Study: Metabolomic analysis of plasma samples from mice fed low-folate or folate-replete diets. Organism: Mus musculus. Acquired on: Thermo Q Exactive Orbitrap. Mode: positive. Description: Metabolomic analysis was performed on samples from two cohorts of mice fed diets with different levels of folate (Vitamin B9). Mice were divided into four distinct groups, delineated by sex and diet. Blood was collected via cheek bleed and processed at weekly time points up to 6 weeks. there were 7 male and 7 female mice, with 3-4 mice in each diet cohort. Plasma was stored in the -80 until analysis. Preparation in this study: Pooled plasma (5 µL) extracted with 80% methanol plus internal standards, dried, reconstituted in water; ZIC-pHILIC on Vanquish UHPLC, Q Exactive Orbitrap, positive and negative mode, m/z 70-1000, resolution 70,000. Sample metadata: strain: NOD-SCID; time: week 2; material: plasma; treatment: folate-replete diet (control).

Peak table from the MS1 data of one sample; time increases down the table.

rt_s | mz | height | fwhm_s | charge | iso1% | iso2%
580 | 970.253 | 1.8e5 | 7 | - | - | -
581 | 203.053 | 1.1e6 | 15 | - | - | -
581 | 190.071 | 5.2e5 | 13 | - | - | -
581 | 212.053 | 3.4e5 | 8 | - | - | -
581 | 743.591 | 1.9e5 | 7 | - | - | -
581 | 178.059 | 1.9e5 | 12 | - | - | -
581 | 968.919 | 1.7e5 | 12 | - | - | -
581 | 290.086 | 1.4e5 | 12 | - | - | -
582 | 241.079 | 4.7e5 | 9 | - | - | -
582 | 261.155 | 2.6e5 | 13 | - | - | -
582 | 202.071 | 2.3e5 | 11 | - | - | -
582 | 255.134 | 2.3e5 | 8 | - | - | -
582 | 793.409 | 2.1e5 | 7 | - | - | -
582 | 191.040 | 1.9e5 | 8 | - | - | -
583 | 600.617 | 7.4e5 | 19 | - | - | -
583 | 909.907 | 4.3e5 | 14 | 1 | 46 | -
583 | 185.032 | 2.0e5 | 11 | - | - | -
583 | 241.155 | 1.6e5 | 15 | - | - | -
583 | 793.284 | 1.6e5 | 6 | - | - | -
583 | 193.134 | 1.5e5 | 21 | - | - | -
585 | 780.550 | 3.6e5 | 25 | 1 | 61 | -
585 | 714.469 | 2.9e5 | 17 | - | - | -
585 | 607.944 | 2.8e5 | 11 | - | - | -
585 | 600.951 | 1.9e5 | 14 | - | - | -
585 | 193.095 | 1.6e5 | 7 | - | - | -
586 | 744.681 | 2.9e5 | 12 | - | - | -
586 | 710.831 | 2.6e5 | 7 | - | - | -
586 | 758.776 | 2.1e5 | 12 | - | - | -
586 | 800.615 | 1.6e5 | 7 | - | - | -
587 | 245.161 | 8.4e5 | 28 | - | - | -
587 | 910.407 | 4.5e5 | 14 | - | - | -
587 | 150.014 | 4.4e5 | 11 | - | - | -
587 | 212.176 | 2.2e5 | 45 | - | - | -
587 | 445.165 | 2.1e5 | 13 | - | - | -
587 | 212.109 | 1.8e5 | 24 | - | - | -
587 | 109.101 | 1.7e5 | 19 | - | - | -
587 | 716.285 | 1.5e5 | 7 | - | - | -
587 | 99.879 | 1.5e5 | 9 | - | - | -
588 | 88.039 | 9.9e5 | 9 | - | - | -
588 | 329.149 | 9.8e5 | 9 | - | - | -
588 | 288.075 | 7.9e5 | 11 | - | - | -
588 | 790.620 | 3.5e5 | 43 | - | - | -
588 | 803.173 | 3.2e5 | 13 | - | - | -
588 | 79.043 | 3.0e5 | 8 | - | - | -
588 | 175.108 | 2.7e5 | 9 | - | - | -
588 | 310.056 | 2.1e5 | 8 | - | - | -
588 | 99.935 | 1.5e5 | 9 | - | - | -
588 | 139.050 | 1.3e5 | 6 | - | - | -
589 | 238.045 | 5.7e5 | 9 | - | - | -
589 | 212.085 | 5.6e5 | 55 | - | - | -
589 | 101.035 | 2.8e5 | 9 | - | - | -
589 | 744.725 | 2.5e5 | 8 | - | - | -
589 | 750.154 | 2.2e5 | 12 | - | - | -
589 | 92.046 | 2.0e5 | 6 | - | - | -
589 | 845.969 | 1.9e5 | 7 | - | - | -
589 | 384.115 | 1.8e5 | 7 | - | - | -
591 | 216.063 | 1.0e6 | 9 | - | - | -
591 | 159.068 | 4.7e5 | 9 | - | - | -
591 | 787.661 | 3.2e5 | 18 | - | - | -
591 | 710.738 | 2.4e5 | 17 | - | - | -
592 | 212.106 | 4.8e5 | 31 | - | - | -
592 | 194.085 | 4.2e5 | 105 | - | - | -
592 | 164.091 | 2.7e5 | 36 | - | - | -
592 | 423.183 | 2.2e5 | 29 | - | - | -
592 | 868.625 | 2.2e5 | 12 | - | - | -
593 | 749.993 | 2.3e5 | 9 | - | - | -
593 | 327.008 | 2.0e5 | 79 | - | - | -
593 | 131.047 | 2.0e5 | 7 | - | - | -
594 | 176.093 | 6.4e5 | 13 | - | - | -
594 | 89.055 | 6.2e5 | 11 | - | - | -
594 | 176.109 | 6.1e5 | 13 | - | - | -
594 | 803.349 | 3.9e5 | 28 | - | - | -
594 | 192.024 | 3.9e5 | 9 | - | - | -
594 | 746.857 | 2.5e5 | 19 | - | - | -
594 | 710.966 | 2.1e5 | 11 | - | - | -
594 | 130.159 | 2.1e5 | 70 | - | - | -
594 | 186.124 | 1.9e5 | 71 | - | - | -
594 | 793.345 | 1.9e5 | 13 | - | - | -
595 | 409.172 | 5.9e5 | 14 | - | - | -
595 | 107.065 | 5.4e5 | 9 | - | - | -
595 | 791.270 | 4.1e5 | 13 | - | - | -
595 | 142.050 | 3.8e5 | 14 | - | - | -
595 | 199.082 | 3.7e5 | 8 | - | - | -
595 | 74.096 | 2.8e5 | 26 | - | - | -
596 | 200.103 | 1.0e6 | 14 | - | - | -
596 | 160.074 | 9.9e5 | 13 | - | - | -
596 | 130.098 | 9.5e5 | 12 | - | - | -
596 | 158.093 | 5.2e5 | 12 | - | - | -
596 | 149.057 | 4.0e5 | 13 | - | - | -
596 | 153.071 | 3.6e5 | 8 | - | - | -
596 | 262.050 | 3.4e5 | 22 | - | - | -
596 | 165.114 | 3.1e5 | 114 | - | - | -
596 | 710.830 | 2.6e5 | 12 | - | - | -
596 | 254.080 | 2.5e5 | 13 | - | - | -
596 | 206.055 | 2.3e5 | 20 | - | - | -
596 | 212.013 | 2.0e5 | 47 | - | - | -
596 | 237.911 | 1.8e5 | 41 | - | - | -
596 | 683.312 | 1.7e5 | 6 | - | - | -
598 | 803.290 | 4.8e5 | 12 | - | - | -
598 | 793.283 | 4.4e5 | 7 | - | - | -
